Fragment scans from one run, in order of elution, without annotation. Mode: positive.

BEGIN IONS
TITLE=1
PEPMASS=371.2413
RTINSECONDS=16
86.000 7
115.092 7
118.048 10
118.088 57
119.090 8
124.042 9
138.054 14
140.067 33
156.077 11
162.053 15
167.123 14
169.137 12
173.094 12
176.065 8
180.111 10
191.078 25
192.026 15
194.021 9
194.126 35
195.113 95
196.116 14
226.041 10
237.135 13
245.120 8
254.163 100
255.166 20
257.098 13
369.126 7
END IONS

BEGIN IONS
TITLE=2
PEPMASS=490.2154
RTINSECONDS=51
98.864 5
110.075 5
116.074 5
129.065 11
130.048 6
153.066 7
162.966 6
168.099 5
169.094 5
171.078 13
173.057 8
185.093 12
189.090 16
190.090 7
201.128 10
203.062 5
203.103 100
204.106 12
213.086 5
217.082 43
234.120 5
242.114 7
245.115 5
274.142 12
275.142 7
287.090 5
294.152 5
399.204 6
END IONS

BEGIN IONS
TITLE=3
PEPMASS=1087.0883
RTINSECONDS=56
120.080 17
166.086 16
302.122 6
314.079 6
366.215 6
493.096 6
636.146 7
702.059 6
776.651 6
809.325 6
847.115 7
922.012 100
922.484 5
923.013 24
924.020 10
END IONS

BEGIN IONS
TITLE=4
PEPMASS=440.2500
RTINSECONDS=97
101.070 16
110.878 13
115.092 13
120.077 15
129.100 15
130.048 14
136.078 35
147.076 52
149.075 14
169.108 12
169.133 32
172.094 14
174.134 13
176.112 13
191.025 20
194.933 13
195.024 13
212.848 12
213.122 15
227.102 15
230.112 34
239.065 15
244.129 100
244.182 15
245.125 18
261.119 13
290.068 12
297.108 15
END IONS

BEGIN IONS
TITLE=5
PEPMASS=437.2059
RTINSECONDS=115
95.009 13
102.052 12
110.070 19
128.104 14
130.050 22
132.971 13
140.002 11
147.076 93
152.059 11
169.134 32
197.123 14
199.104 13
203.100 12
208.108 14
213.138 12
219.126 11
226.111 12
227.101 36
230.128 12
235.110 13
242.040 13
244.129 100
244.164 14
245.133 12
255.127 15
265.127 12
301.096 12
434.084 12
END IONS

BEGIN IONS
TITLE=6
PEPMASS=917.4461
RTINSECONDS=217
184.107 6
212.104 24
213.106 5
229.156 24
230.161 12
329.094 5
439.296 7
440.251 100
441.256 24
442.175 6
442.250 7
459.264 12
460.270 6
461.269 5
481.241 10
482.243 4
510.225 6
527.242 4
553.325 5
653.273 6
738.375 5
739.375 6
755.390 16
756.391 7
797.396 9
881.412 5
915.475 4
917.451 7
END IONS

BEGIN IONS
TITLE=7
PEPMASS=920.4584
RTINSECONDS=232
203.104 14
230.107 12
245.124 13
261.127 15
279.132 18
344.183 100
345.187 32
360.196 14
489.231 13
493.244 43
494.250 17
506.256 16
523.252 39
524.261 14
541.257 18
588.301 85
589.308 41
590.311 15
759.405 17
836.417 46
837.426 28
848.419 13
866.437 58
867.437 13
884.422 13
902.453 27
903.448 23
920.465 22
END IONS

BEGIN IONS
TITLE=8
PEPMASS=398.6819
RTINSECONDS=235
59.964 17
111.103 25
112.090 17
116.073 21
130.085 19
181.999 19
198.087 20
203.082 18
222.100 19
251.035 23
251.103 18
251.142 26
252.114 34
262.124 22
262.161 21
271.131 27
275.132 21
285.127 24
294.139 23
314.132 17
316.176 17
317.141 30
326.147 100
327.140 38
349.149 64
350.666 18
389.678 19
398.680 70
END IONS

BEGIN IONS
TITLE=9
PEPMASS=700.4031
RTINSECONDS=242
173.093 8
183.152 20
198.125 14
211.143 27
217.082 8
217.133 7
226.119 36
227.099 7
227.123 7
229.155 13
237.097 8
244.128 9
271.153 6
276.134 11
277.122 9
294.143 7
310.219 8
326.207 7
341.223 10
374.168 11
391.199 100
392.201 34
470.165 9
490.267 7
531.299 7
587.316 7
588.302 7
700.403 33
END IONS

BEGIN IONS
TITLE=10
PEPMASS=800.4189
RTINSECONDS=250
195.115 13
197.130 13
213.120 30
217.135 16
226.117 47
227.103 28
229.152 13
245.125 15
298.175 13
344.182 100
344.241 17
345.186 16
380.149 10
383.229 18
391.194 39
392.203 11
429.253 11
457.254 17
458.246 16
513.277 14
554.296 12
587.320 23
588.303 42
589.304 24
590.311 13
790.416 27
791.418 12
800.422 13
END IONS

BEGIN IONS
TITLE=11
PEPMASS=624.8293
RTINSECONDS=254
97.033 31
116.073 100
137.893 33
171.112 37
187.106 43
189.086 53
201.126 39
211.139 44
213.129 41
217.082 45
218.084 31
229.152 51
230.115 69
245.123 31
263.140 31
280.176 36
321.154 38
344.146 61
345.159 47
390.682 34
414.683 44
447.708 32
457.228 38
462.234 33
477.221 31
492.296 31
493.239 32
622.026 34
END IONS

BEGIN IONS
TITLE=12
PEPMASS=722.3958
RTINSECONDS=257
120.082 15
128.106 16
129.109 15
169.144 16
185.074 15
188.776 16
195.117 21
212.147 14
213.123 22
229.115 21
244.127 21
249.023 16
251.155 24
264.157 15
329.198 15
360.190 100
361.198 42
408.210 16
411.147 16
446.215 18
450.235 15
467.162 18
513.191 18
532.674 17
586.175 15
596.348 15
655.371 17
722.399 67
END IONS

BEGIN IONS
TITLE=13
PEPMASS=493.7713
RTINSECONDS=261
116.070 96
136.078 79
146.077 18
151.087 20
155.079 45
183.148 64
218.136 23
235.145 67
236.148 27
245.126 36
252.133 18
263.140 39
337.224 100
338.218 21
342.177 36
348.143 28
349.186 18
360.188 19
365.217 47
383.231 21
386.316 17
399.206 79
400.199 22
415.200 18
437.170 18
449.181 17
464.286 18
491.272 21
END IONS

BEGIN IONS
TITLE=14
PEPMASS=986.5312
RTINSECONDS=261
217.130 10
229.155 10
326.217 10
337.223 22
360.192 13
365.219 28
383.222 18
480.281 100
480.394 10
481.294 39
482.280 13
569.202 12
597.278 11
608.142 11
609.348 13
661.337 12
724.409 47
725.421 11
753.421 11
764.240 11
766.154 11
791.409 10
871.483 25
872.475 13
895.555 12
924.030 10
984.501 11
986.533 90
END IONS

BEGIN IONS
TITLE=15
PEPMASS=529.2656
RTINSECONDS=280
130.064 8
138.076 5
139.094 5
155.146 5
160.193 5
195.054 5
217.138 6
227.117 100
228.121 24
228.146 5
229.154 33
255.113 87
256.113 31
257.122 5
271.021 5
283.107 21
284.113 6
285.110 5
320.111 5
330.194 5
334.692 5
352.735 5
364.009 5
377.139 5
379.114 5
380.082 6
416.221 6
428.819 5
END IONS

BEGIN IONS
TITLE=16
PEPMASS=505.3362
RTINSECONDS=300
85.085 8
110.071 10
129.104 9
163.097 7
167.028 8
176.075 7
184.069 7
189.082 7
191.124 8
209.097 7
213.002 9
214.123 7
217.138 8
222.088 10
240.061 9
272.178 7
273.107 9
280.099 8
288.995 9
317.014 10
351.191 9
356.974 10
366.034 10
382.073 7
387.194 8
456.404 8
503.729 9
505.334 100
END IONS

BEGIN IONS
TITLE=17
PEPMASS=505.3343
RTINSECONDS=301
124.081 9
131.011 10
160.989 9
171.000 10
186.079 9
189.019 9
210.970 9
214.956 12
221.126 10
226.940 12
252.808 9
271.107 10
273.133 10
280.219 9
285.173 8
303.007 8
313.660 9
320.937 9
323.106 9
331.214 8
356.002 13
361.216 11
396.174 9
413.277 9
426.262 9
446.943 11
465.750 9
505.337 100
END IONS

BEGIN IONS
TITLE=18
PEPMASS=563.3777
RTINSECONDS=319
149.018 12
197.156 12
201.129 13
229.177 12
237.092 13
244.128 14
244.154 12
267.005 12
270.992 16
273.123 14
276.944 13
291.183 13
301.141 17
319.017 14
334.173 12
338.197 18
373.143 13
387.944 13
397.042 12
423.059 13
437.013 13
440.724 17
458.652 15
465.201 15
475.523 14
534.240 12
561.458 12
563.379 100
END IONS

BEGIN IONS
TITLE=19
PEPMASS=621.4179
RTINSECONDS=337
123.043 6
133.062 8
134.016 7
146.103 7
148.058 7
154.931 6
157.104 7
175.128 8
190.876 7
191.030 10
229.158 7
232.029 8
234.077 9
288.330 7
297.880 11
312.039 7
325.239 7
371.175 6
426.989 10
430.975 7
444.068 7
487.018 6
504.255 7
513.025 7
527.000 7
558.010 7
566.339 7
621.417 100
END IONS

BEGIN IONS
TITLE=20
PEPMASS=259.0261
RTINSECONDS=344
61.938 13
82.980 16
98.977 37
101.998 18
112.090 12
112.991 27
119.047 12
120.084 16
130.010 19
131.003 45
141.954 12
144.039 12
149.011 36
151.014 12
158.060 19
159.069 100
160.074 26
162.056 12
163.987 13
172.077 58
173.081 39
175.064 14
184.076 16
186.052 15
186.093 19
196.083 14
198.087 17
199.096 13
END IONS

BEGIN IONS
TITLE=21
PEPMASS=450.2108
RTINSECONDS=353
97.000 11
118.088 8
133.064 14
143.999 9
144.063 8
151.012 9
156.964 8
172.995 11
174.047 8
175.064 50
176.065 19
176.955 9
178.045 15
188.068 8
190.084 9
201.956 8
202.106 8
233.084 10
243.226 10
262.023 12
272.799 8
274.996 9
275.029 8
276.161 100
277.164 36
349.084 9
370.242 8
447.298 9
END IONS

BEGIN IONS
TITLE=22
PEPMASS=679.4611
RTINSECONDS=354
160.068 9
177.047 12
203.020 10
217.121 10
257.100 10
357.200 10
369.000 14
372.046 12
375.116 9
402.491 12
407.003 11
450.919 11
458.967 9
460.310 11
465.176 9
470.077 10
482.878 12
492.081 10
529.789 11
533.896 12
548.976 12
556.083 14
563.019 9
572.849 10
586.235 9
590.847 10
613.036 12
679.461 100
END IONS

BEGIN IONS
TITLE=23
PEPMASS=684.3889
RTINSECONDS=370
54.921 6
119.090 5
143.067 6
169.017 5
180.038 6
268.172 4
269.185 6
270.185 100
271.120 6
271.190 35
272.199 4
300.114 7
308.119 5
385.138 5
399.068 6
405.684 5
437.195 23
437.246 5
438.193 12
439.210 5
460.343 5
462.876 7
483.917 6
554.069 6
574.977 5
578.716 7
620.757 5
629.330 4
END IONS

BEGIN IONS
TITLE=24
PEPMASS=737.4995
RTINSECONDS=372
119.090 9
120.079 12
137.858 10
156.101 10
158.124 11
176.059 9
238.128 12
300.917 10
306.278 20
316.175 12
323.308 12
330.245 9
332.170 11
365.212 9
380.055 9
430.121 9
437.192 54
437.256 22
438.198 26
438.269 11
453.159 11
476.264 9
482.134 10
504.988 13
591.714 12
607.265 11
644.521 9
737.504 100
END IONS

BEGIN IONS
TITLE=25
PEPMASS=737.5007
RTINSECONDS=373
117.096 7
120.081 13
129.101 7
148.036 7
169.022 7
171.018 7
176.041 7
219.185 6
241.001 8
247.079 18
247.282 7
274.323 7
306.280 10
323.305 22
324.311 7
327.131 7
332.158 8
436.140 7
437.194 73
438.197 15
472.458 8
510.025 8
560.958 7
575.825 10
597.399 9
654.401 7
667.477 6
737.503 100
END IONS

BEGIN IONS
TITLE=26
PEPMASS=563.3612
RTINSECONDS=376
131.000 8
164.953 9
174.995 8
185.017 8
187.113 8
191.184 11
220.933 9
229.122 8
235.964 11
284.693 14
291.913 8
292.169 90
293.082 8
293.171 18
294.182 100
295.181 24
296.193 8
296.252 9
301.024 8
305.959 9
328.132 11
335.941 8
364.416 8
374.042 9
416.133 11
417.781 11
426.685 10
466.995 8
END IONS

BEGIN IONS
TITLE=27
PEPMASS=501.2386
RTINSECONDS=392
142.106 9
164.928 10
199.031 10
199.185 11
224.989 10
230.047 13
242.201 13
256.864 10
280.915 13
299.942 13
317.144 25
318.158 16
322.334 12
331.163 12
333.228 10
335.151 100
336.153 19
352.773 9
353.019 10
353.162 42
354.176 9
371.723 10
393.051 13
396.182 10
401.000 10
407.178 11
409.191 51
410.191 21
END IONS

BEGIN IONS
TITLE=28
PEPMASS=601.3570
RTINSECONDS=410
86.063 9
130.105 10
137.099 12
151.009 14
151.080 9
164.887 9
185.077 15
187.059 9
195.085 14
211.130 11
212.132 12
219.076 16
324.286 10
325.185 9
338.014 10
357.177 26
358.196 10
371.125 11
376.807 9
376.869 9
414.083 11
447.187 11
456.360 10
460.497 13
482.069 9
576.251 11
585.050 11
601.355 100
END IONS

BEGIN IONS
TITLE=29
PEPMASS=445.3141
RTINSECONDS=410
118.086 8
119.086 12
144.892 11
149.013 15
176.062 10
185.058 11
191.195 9
217.040 14
217.986 14
223.040 14
233.154 13
236.933 10
238.039 9
242.046 11
243.074 8
253.207 10
301.117 9
310.111 8
310.790 11
319.184 11
320.923 10
335.217 10
350.886 10
353.961 11
372.858 9
377.101 15
443.277 8
445.315 100
END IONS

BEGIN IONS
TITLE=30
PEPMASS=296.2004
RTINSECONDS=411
82.945 13
105.031 12
130.065 23
155.075 11
158.062 17
159.069 19
160.041 15
168.083 11
170.073 15
171.026 13
172.076 24
173.080 17
183.067 44
183.105 14
184.077 51
185.080 25
186.093 13
195.072 11
196.078 27
196.108 19
198.036 15
198.096 18
208.086 15
210.092 100
211.101 37
224.109 12
254.217 15
296.198 24
END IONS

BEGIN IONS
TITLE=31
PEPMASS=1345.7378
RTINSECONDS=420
239.092 5
359.287 6
407.494 6
523.496 6
546.866 6
549.485 16
551.529 6
551.590 5
552.501 6
628.207 6
651.280 5
673.373 46
674.375 18
675.375 9
689.338 9
690.343 9
693.644 6
694.131 7
694.309 6
695.260 6
695.357 100
696.196 6
696.353 40
697.368 19
705.332 5
729.284 5
981.443 6
1343.770 6
END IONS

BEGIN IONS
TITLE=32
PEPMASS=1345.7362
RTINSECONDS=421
239.095 7
266.923 5
475.422 5
491.115 6
550.486 8
551.492 4
551.530 4
627.177 4
638.604 5
673.371 14
674.382 9
679.659 4
683.899 7
689.340 7
690.362 9
690.403 6
690.505 7
690.570 6
695.359 100
695.436 8
696.003 6
696.361 44
697.375 7
698.350 7
717.645 5
923.305 5
1168.175 5
1345.730 8
END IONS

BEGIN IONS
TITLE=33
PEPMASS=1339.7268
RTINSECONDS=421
86.100 24
147.066 19
359.288 17
386.117 16
549.488 18
558.569 12
617.847 19
671.304 23
673.391 25
675.385 15
686.473 19
687.439 19
688.383 10
689.337 100
690.347 31
690.517 21
691.375 14
691.492 12
691.530 13
693.331 12
695.358 39
696.354 17
707.335 17
711.343 16
753.299 15
755.314 12
921.276 13
1339.727 11
END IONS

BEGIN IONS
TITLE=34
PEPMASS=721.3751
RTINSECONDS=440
104.989 14
109.102 13
137.138 15
194.104 14
206.973 12
239.234 12
248.253 14
251.049 16
292.236 16
294.964 13
320.208 14
329.986 12
395.957 13
413.275 26
467.292 13
516.196 15
525.230 100
525.290 17
526.229 22
527.238 12
552.507 19
576.511 33
577.521 27
578.529 15
634.894 15
706.475 16
719.501 37
721.369 50
END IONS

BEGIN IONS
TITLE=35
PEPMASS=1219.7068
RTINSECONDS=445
111.042 4
237.147 6
317.127 4
335.140 4
353.778 4
359.284 4
517.402 4
527.323 6
543.302 4
547.281 5
575.501 22
577.514 9
578.500 4
579.539 5
710.426 7
712.489 5
713.492 5
713.529 6
715.387 100
716.385 13
716.517 5
717.393 14
718.412 6
718.542 4
718.599 4
720.236 4
961.426 4
1074.684 4
END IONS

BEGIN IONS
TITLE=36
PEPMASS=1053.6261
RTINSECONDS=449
175.040 5
211.039 6
313.346 5
326.268 7
379.163 14
382.298 5
440.727 5
527.315 6
528.335 9
543.274 5
544.294 5
546.273 6
547.285 5
549.123 8
549.300 100
549.706 6
550.231 6
550.311 34
551.310 5
561.290 6
562.277 5
596.316 6
653.195 5
737.366 5
824.202 6
922.055 5
947.111 7
987.275 6
END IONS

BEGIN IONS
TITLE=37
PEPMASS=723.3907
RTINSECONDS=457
120.970 11
147.078 12
149.023 11
151.151 12
239.105 14
249.143 11
251.062 12
252.048 10
266.258 10
281.179 11
309.188 12
340.317 20
393.229 11
449.216 12
491.513 11
525.230 100
526.236 17
527.227 14
527.254 12
527.289 11
530.168 11
552.503 12
553.254 36
579.539 12
580.545 16
661.223 11
720.461 11
723.388 51
END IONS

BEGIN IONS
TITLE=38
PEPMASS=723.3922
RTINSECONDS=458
97.107 11
123.116 8
233.115 8
234.760 13
251.051 9
280.269 10
325.243 9
335.133 11
350.034 9
380.168 9
402.958 9
459.406 9
517.049 13
525.231 100
525.309 13
526.238 15
527.231 10
529.171 12
551.517 17
552.502 11
553.259 19
554.264 26
578.527 10
579.536 14
587.289 10
664.324 11
720.413 9
723.389 34
END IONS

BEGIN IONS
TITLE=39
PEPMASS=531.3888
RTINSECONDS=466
131.002 16
153.002 11
153.122 13
162.048 16
177.050 17
207.133 12
226.111 17
226.904 12
234.872 13
262.164 16
272.172 13
273.939 9
283.269 16
301.155 9
310.188 11
322.239 16
325.322 12
353.244 16
371.164 11
391.858 11
443.010 11
459.022 12
459.321 13
497.197 10
507.050 10
528.947 18
529.345 11
531.386 100
END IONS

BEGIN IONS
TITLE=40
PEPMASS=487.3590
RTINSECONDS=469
158.082 10
182.111 9
197.078 9
202.105 7
223.001 5
246.991 11
264.121 11
280.042 8
283.935 8
300.265 6
327.008 6
327.224 9
347.253 10
351.250 7
368.262 6
406.889 12
421.122 6
422.764 5
449.227 11
485.290 8
485.343 11
487.359 100
END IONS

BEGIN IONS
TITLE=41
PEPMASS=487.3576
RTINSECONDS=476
87.019 10
139.937 5
170.011 6
185.226 5
190.034 8
209.088 6
213.002 7
231.953 6
233.112 20
244.937 8
245.108 6
246.105 8
275.039 7
301.959 7
321.176 9
321.867 8
357.042 7
365.187 9
376.163 7
397.243 6
417.216 5
434.776 8
445.272 6
458.158 6
467.042 8
476.156 9
482.012 5
487.358 100
END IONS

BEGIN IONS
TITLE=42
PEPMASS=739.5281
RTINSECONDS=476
120.963 9
123.115 8
164.009 11
197.148 9
211.129 8
216.928 8
270.315 8
270.917 8
277.206 11
319.973 8
332.170 8
346.306 11
378.248 8
378.348 9
379.293 8
381.261 100
382.265 36
383.271 8
396.135 9
404.068 8
411.248 8
425.216 8
495.212 10
567.352 9
655.392 7
705.312 9
725.206 8
735.527 8
END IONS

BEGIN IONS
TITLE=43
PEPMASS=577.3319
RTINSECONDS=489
59.977 5
104.993 12
149.022 7
205.996 6
233.114 27
233.139 6
251.133 5
277.113 5
285.892 5
323.939 5
361.058 5
366.997 4
378.395 5
378.766 5
378.913 5
379.068 5
379.171 100
380.175 25
380.238 4
381.182 6
388.234 5
407.204 42
408.205 8
426.821 5
427.688 4
485.366 5
494.271 5
575.409 9
END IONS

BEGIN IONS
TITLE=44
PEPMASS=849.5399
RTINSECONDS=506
164.933 9
203.138 10
217.083 11
272.175 13
301.109 13
339.313 9
353.268 15
357.249 13
387.791 12
427.289 11
431.318 14
436.270 14
463.193 14
497.054 9
497.294 14
498.296 13
519.263 100
520.205 10
520.267 33
521.263 19
550.471 12
551.499 18
779.251 11
779.429 10
787.469 9
808.007 14
845.022 9
845.698 9
END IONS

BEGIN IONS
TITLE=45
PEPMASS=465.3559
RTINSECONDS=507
102.092 8
107.965 9
122.103 9
136.912 8
184.953 14
187.946 8
189.120 8
213.074 6
215.075 7
225.012 9
235.052 10
236.936 9
250.025 10
265.956 8
274.192 8
278.216 5
311.293 14
314.139 7
331.221 7
353.232 9
353.262 6
355.088 8
368.349 8
411.268 8
421.372 7
458.132 10
462.375 7
465.356 100
END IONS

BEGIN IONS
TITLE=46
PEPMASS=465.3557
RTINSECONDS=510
84.083 3
134.998 3
168.821 1
210.084 4
224.166 2
249.259 1
264.994 3
282.981 3
283.108 3
288.752 2
307.111 3
311.291 7
353.227 17
353.336 3
354.237 3
354.279 3
359.789 2
366.178 3
373.876 5
417.670 2
421.323 1
422.993 3
424.991 3
457.932 2
461.991 2
463.316 2
463.513 1
465.355 100
END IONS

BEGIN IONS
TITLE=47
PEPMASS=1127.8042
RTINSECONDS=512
146.948 10
176.059 7
255.019 7
308.118 11
310.927 8
312.271 7
325.335 11
353.262 12
373.000 10
401.227 9
463.932 10
464.853 9
465.357 100
466.357 41
467.369 10
468.414 8
517.890 8
519.257 8
521.402 8
627.003 8
668.387 13
670.413 7
680.348 7
690.497 9
691.505 7
754.167 7
925.045 9
948.414 9
END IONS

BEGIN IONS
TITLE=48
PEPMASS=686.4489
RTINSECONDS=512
97.103 6
105.961 5
120.965 9
137.137 5
173.020 5
193.055 6
216.930 6
237.219 6
239.233 14
239.267 5
240.249 5
242.279 8
254.251 6
282.281 9
311.257 8
353.268 19
354.268 13
357.151 5
436.285 6
465.381 5
495.048 5
545.464 6
547.470 5
549.426 6
549.485 100
550.489 15
644.420 6
686.442 7
END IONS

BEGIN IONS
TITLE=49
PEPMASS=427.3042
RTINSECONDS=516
84.083 13
86.094 11
98.987 8
105.068 11
173.974 6
178.901 7
184.979 7
186.087 8
189.019 7
191.179 14
204.060 7
215.954 13
226.946 12
229.116 8
277.209 8
299.801 7
301.127 10
318.137 10
321.236 7
323.957 9
324.812 7
332.296 6
345.692 10
385.141 9
385.208 6
425.224 9
425.288 100
425.737 8
END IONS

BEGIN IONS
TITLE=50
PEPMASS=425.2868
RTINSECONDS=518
81.070 6
84.083 8
101.060 5
109.100 5
125.133 5
131.082 5
137.098 5
149.139 5
171.143 5
175.029 4
199.019 4
213.106 4
221.146 5
236.927 5
250.880 6
266.047 5
289.005 5
292.973 5
299.261 7
301.110 5
302.114 5
311.225 7
328.289 7
351.187 5
365.194 4
395.264 7
421.098 5
425.285 100
END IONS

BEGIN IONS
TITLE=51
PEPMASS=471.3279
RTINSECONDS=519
135.116 11
146.974 15
159.113 15
165.091 12
175.042 13
176.070 13
184.137 18
184.887 9
197.084 10
202.215 10
213.057 8
222.105 9
233.126 13
250.116 13
251.043 14
263.289 8
278.142 12
285.800 8
301.096 8
312.302 17
330.129 12
345.137 18
369.354 12
379.056 9
405.319 9
419.228 8
421.355 9
471.329 100
END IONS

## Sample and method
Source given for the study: Homo sapiens
MS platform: maXis
Preparation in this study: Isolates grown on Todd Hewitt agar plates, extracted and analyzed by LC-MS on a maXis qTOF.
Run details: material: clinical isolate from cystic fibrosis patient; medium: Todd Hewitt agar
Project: CF Strains Todd Hewitt Agar
Repository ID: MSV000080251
